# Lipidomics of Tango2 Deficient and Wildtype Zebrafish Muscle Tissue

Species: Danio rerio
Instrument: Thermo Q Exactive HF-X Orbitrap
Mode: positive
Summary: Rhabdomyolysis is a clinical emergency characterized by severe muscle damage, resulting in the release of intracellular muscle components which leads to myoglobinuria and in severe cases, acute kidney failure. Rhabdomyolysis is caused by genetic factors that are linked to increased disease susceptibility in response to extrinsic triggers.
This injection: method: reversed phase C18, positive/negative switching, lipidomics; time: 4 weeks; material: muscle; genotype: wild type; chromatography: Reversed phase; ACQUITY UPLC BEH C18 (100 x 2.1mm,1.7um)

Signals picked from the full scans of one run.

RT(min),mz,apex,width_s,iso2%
15.82,987.8333,1.5e7,15,-
15.82,707.5984,1.5e7,9,28
15.82,985.8202,1.3e7,7,-
15.82,590.5227,9.9e6,43,-
15.82,1003.8074,5.4e6,13,-
15.82,624.5079,4.6e6,20,-
15.82,1038.8531,3.5e6,7,-
15.82,682.6543,3.2e6,110,-
15.82,1779.6321,2.8e6,11,-
15.82,647.5036,2.8e6,11,-
15.84,561.4888,1.1e7,21,-
15.84,880.7461,6.1e6,15,-
15.84,1092.8902,5.1e6,13,-
15.84,1082.9120,4.5e6,9,-
15.84,1038.9064,3.9e6,5,-
15.84,1084.9288,3.5e6,12,-
15.84,735.6286,3.4e6,9,-
15.84,1774.5942,3.0e6,13,-
15.84,1454.0100,2.9e6,56,-
15.84,1067.8785,2.8e6,8,-
15.86,913.7629,2.6e7,13,23
15.86,948.8608,1.8e7,9,-
15.86,939.7790,1.7e7,13,26
15.89,949.8195,3.5e7,13,-
15.89,537.5236,1.3e7,8,-
15.89,965.7943,1.1e7,13,30
15.89,535.4726,5.9e6,41,-
15.89,697.6147,4.9e6,15,-
15.89,701.6456,2.9e6,11,-
15.91,921.8621,4.1e7,15,11
15.91,871.7726,3.8e7,12,-
15.91,587.5041,1.7e7,20,-
15.91,887.7474,1.3e7,12,-
15.91,565.5546,1.0e7,7,-
15.91,922.8486,9.5e6,20,-
15.91,1000.8934,7.1e6,15,-
15.91,870.8314,4.4e6,9,-
15.91,695.5976,3.5e6,5,-
15.91,904.7466,3.3e6,11,-
15.91,851.7148,3.0e6,74,-
15.93,923.8040,4.9e7,12,-
15.93,617.5510,3.9e7,17,-
15.93,673.6129,3.0e7,12,-
15.93,974.8760,9.8e6,12,-
15.93,879.7453,8.1e6,16,-
15.93,854.7296,4.4e6,17,-
15.93,637.5194,3.0e6,12,-
15.95,975.8340,2.1e7,9,-
15.95,953.8525,1.7e7,8,-
15.95,907.7738,9.1e6,16,-
15.95,589.5556,6.7e6,16,-
15.95,861.7748,6.3e6,37,-
15.95,1027.0997,5.0e6,16,-
15.95,1026.9063,4.4e6,8,-
15.95,1005.8757,3.6e6,23,-
15.98,675.6291,3.9e7,9,-
15.98,671.5979,3.8e7,9,-
15.98,617.5867,8.9e6,8,-
15.98,862.8259,8.3e6,9,-
15.98,991.8097,7.1e6,9,-
15.98,905.7591,5.6e6,16,-
15.98,1026.0932,4.4e6,15,-
16.00,643.5665,1.8e7,9,-
16.00,1046.9116,1.3e7,16,-
16.00,1003.8672,7.1e6,8,-
16.00,1025.8507,6.5e6,8,-
16.00,914.8584,6.5e6,8,-
16.00,551.5399,5.4e6,11,-
16.00,888.8402,4.8e6,11,-
16.00,585.4877,3.1e6,28,-
16.02,649.6132,5.7e7,12,12
16.02,563.5402,1.9e7,8,-
16.02,977.8486,1.2e7,12,-
16.02,999.8388,8.3e6,11,52
16.02,591.5700,7.5e6,15,-
16.02,836.8090,6.1e6,8,-
16.02,721.6129,5.4e6,8,-
16.02,722.6161,4.2e6,5,-
16.02,693.5814,3.5e6,8,-
16.02,699.6290,2.9e6,13,-
16.04,687.6286,5.3e7,16,-
16.04,953.7944,2.9e7,12,28
16.04,988.8901,1.9e7,13,19
16.04,915.8379,1.3e7,9,-
16.04,368.4254,7.1e6,136,-
16.04,1094.9052,6.5e6,19,-
16.04,607.3920,3.0e6,72,-
16.06,1014.9069,1.0e7,19,-
16.06,1821.6837,6.5e6,7,109
16.06,1826.6377,4.9e6,8,89
16.06,282.2794,4.4e6,140,-
16.06,1852.6543,3.4e6,7,-
16.06,1837.6870,3.2e6,7,-
16.09,963.8347,4.8e7,17,-
16.09,927.7776,3.9e7,9,24
16.09,962.8739,2.4e7,9,-
16.09,979.8100,1.9e7,17,25
16.09,1795.6653,1.2e7,7,77
16.09,896.8352,1.2e7,8,-
16.09,1800.6165,7.4e6,8,73
